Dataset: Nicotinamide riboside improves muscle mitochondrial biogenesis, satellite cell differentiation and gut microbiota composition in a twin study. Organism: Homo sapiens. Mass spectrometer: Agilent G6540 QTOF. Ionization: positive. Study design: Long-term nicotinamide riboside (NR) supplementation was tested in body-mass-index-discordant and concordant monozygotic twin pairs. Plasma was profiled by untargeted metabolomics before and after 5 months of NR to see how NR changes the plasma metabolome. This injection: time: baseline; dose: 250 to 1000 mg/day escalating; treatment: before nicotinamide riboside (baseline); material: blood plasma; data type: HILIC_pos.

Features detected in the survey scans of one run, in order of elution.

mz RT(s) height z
312.326 345 6.9e2 -
227.154 345 4.3e2 -
157.170 345 1.5e3 -
409.371 345 4.6e2 -
381.340 345 4.2e2 -
309.226 346 7.8e2 -
628.498 346 4.1e2 -
282.279 346 3.8e2 -
129.102 346 1.2e3 -
114.066 347 1.0e3 -
176.040 347 5.2e2 -
708.502 348 4.2e2 -
394.160 348 3.9e2 -
148.096 348 5.9e2 -
125.107 349 1.7e3 -
537.534 349 7.2e2 -
109.076 349 6.2e2 -
212.174 349 4.6e2 -
105.042 349 4.4e2 -
377.328 349 4.7e2 -
144.103 349 4.1e2 -
213.196 349 4.0e2 -
438.378 350 2.3e3 -
180.087 350 1.8e3 -
56.049 350 9.2e2 -
336.314 350 8.7e2 -
272.232 350 5.0e2 -
169.097 350 4.5e2 -
161.092 351 1.4e3 -
427.389 351 1.1e3 -
203.103 351 8.0e2 -
227.175 351 8.0e2 -
244.191 351 6.5e2 -
138.058 351 5.5e2 -
86.060 351 1.4e3 -
295.213 351 5.4e2 -
162.077 351 5.3e2 -
425.367 351 5.3e2 -
416.148 351 3.8e2 -
211.106 352 9.6e2 -
226.159 352 7.6e2 -
571.459 352 6.8e2 -
237.233 352 6.5e2 -
145.985 352 6.1e2 -
141.065 352 5.6e2 -
256.174 352 4.5e2 -
392.285 353 5.4e2 -
242.223 353 4.4e2 -
183.113 353 4.3e2 -
424.363 353 1.3e3 -
198.088 353 8.2e2 -
223.154 353 6.7e2 -
565.566 353 6.2e2 -
173.030 354 9.7e2 -
317.057 354 5.3e2 -
174.124 354 3.9e2 -
127.086 354 3.9e2 -
208.134 354 7.8e2 -
791.518 354 7.6e2 -
615.488 354 5.2e2 -
497.425 354 4.4e2 -
133.080 354 4.1e2 -
392.289 355 6.1e2 -
125.985 355 4.8e2 -
256.178 356 5.6e2 -
436.343 356 5.5e2 -
243.210 356 4.4e2 -
114.055 356 6.1e2 -
139.051 356 4.7e2 -
209.135 356 4.1e2 -
285.295 356 3.9e2 -
261.146 357 1.3e3 -
148.096 357 5.2e2 -
312.361 357 4.7e2 -
541.449 357 3.8e2 -
311.313 357 5.5e2 -
149.023 357 4.6e2 -
147.113 358 1.8e3 -
383.397 358 9.8e2 1
212.145 358 9.5e2 -
164.030 359 1.4e3 -
176.102 359 6.6e2 -
377.325 359 6.6e2 -
242.221 359 6.5e2 -
146.081 359 5.4e2 -
416.149 359 4.3e2 -
266.174 359 4.2e2 -
198.159 359 1.3e3 -
56.049 359 1.2e3 -
147.078 359 9.3e2 -
384.346 359 8.8e2 -
171.076 359 8.4e2 -
572.233 359 6.0e2 -
173.091 360 1.4e3 -
308.294 360 9.9e2 -
210.162 360 7.6e2 -
299.052 360 5.2e2 -
272.233 360 5.0e2 -
184.072 360 7.7e2 -
707.492 360 5.2e2 -
513.417 360 4.4e2 -
114.064 360 4.4e2 -
124.039 360 3.9e2 -
171.149 360 3.8e2 -
197.090 361 1.7e3 -
453.395 361 7.2e2 -
148.112 361 4.1e2 -
125.070 361 3.9e2 -
288.290 362 1.2e3 -
226.160 362 9.9e2 -
439.383 362 8.2e2 -
129.102 362 8.1e2 -
295.129 362 8.1e2 -
150.113 362 5.9e2 -
425.365 362 5.2e2 -
229.198 362 5.1e2 -
284.295 363 1.4e3 -
663.453 363 1.3e3 1
136.112 363 7.8e2 -
199.129 363 7.4e2 -
203.065 363 5.6e2 -
273.254 363 4.2e2 -
142.098 364 5.7e2 -
440.380 364 5.0e2 -
378.324 364 4.2e2 -
436.340 365 8.2e2 -
141.066 365 5.6e2 -
428.337 365 4.4e2 -
311.311 365 5.3e2 -
272.233 365 5.1e2 -
469.393 365 5.0e2 -
123.055 365 4.4e2 -
180.088 366 9.7e2 -
435.322 366 8.4e2 -
143.118 366 8.0e2 -
156.113 366 4.8e2 -
188.092 367 1.2e3 -
198.161 367 8.7e2 -
167.013 367 5.6e2 -
125.986 367 4.5e2 -
225.132 367 6.1e2 -
176.102 367 4.5e2 -
132.102 368 1.6e3 -
350.326 368 1.4e3 1
367.150 368 1.2e3 -
157.134 368 5.0e2 -
182.985 368 5.0e2 -
266.222 368 4.5e2 -
250.177 368 4.4e2 -
168.123 368 1.1e3 -
190.119 368 8.9e2 -
199.133 368 6.7e2 -
336.324 368 5.8e2 -
285.297 368 5.2e2 -
173.078 368 5.0e2 -
409.371 368 3.8e2 -
380.337 370 1.0e3 -
413.266 370 5.6e2 -
226.181 370 5.5e2 -
512.418 370 1.0e3 -
152.038 370 8.6e2 -
244.191 370 6.4e2 -
336.318 371 7.5e2 -
239.149 371 6.7e2 -
565.567 371 5.2e2 -
170.128 371 3.8e2 -
223.988 372 9.1e2 -
708.509 372 6.0e2 -
195.185 372 4.3e2 -
312.327 372 4.2e2 -
644.494 372 3.8e2 -
300.107 373 9.4e2 -
317.057 373 5.4e2 -
243.287 373 4.5e2 -
155.081 373 4.8e2 -
308.297 374 4.6e2 -
228.196 375 1.9e3 -
339.345 375 1.4e3 -
336.314 375 5.8e2 -
333.299 375 4.2e2 -
310.310 376 1.8e3 -
162.076 376 1.3e3 -
168.122 376 7.8e2 -
276.196 376 6.7e2 -
256.175 376 5.6e2 -
165.112 376 4.5e2 -
497.425 376 4.2e2 -
584.471 377 7.8e2 -
188.034 378 4.2e2 -
312.361 378 4.0e2 -
264.119 378 2.2e3 -
159.150 378 1.5e3 -
496.420 378 1.2e3 -
238.156 378 7.3e2 -
540.234 378 7.0e2 -
682.157 378 6.6e2 -
537.097 378 5.8e2 -
257.222 378 5.1e2 -
477.162 379 2.1e3 -
184.145 379 2.0e3 -
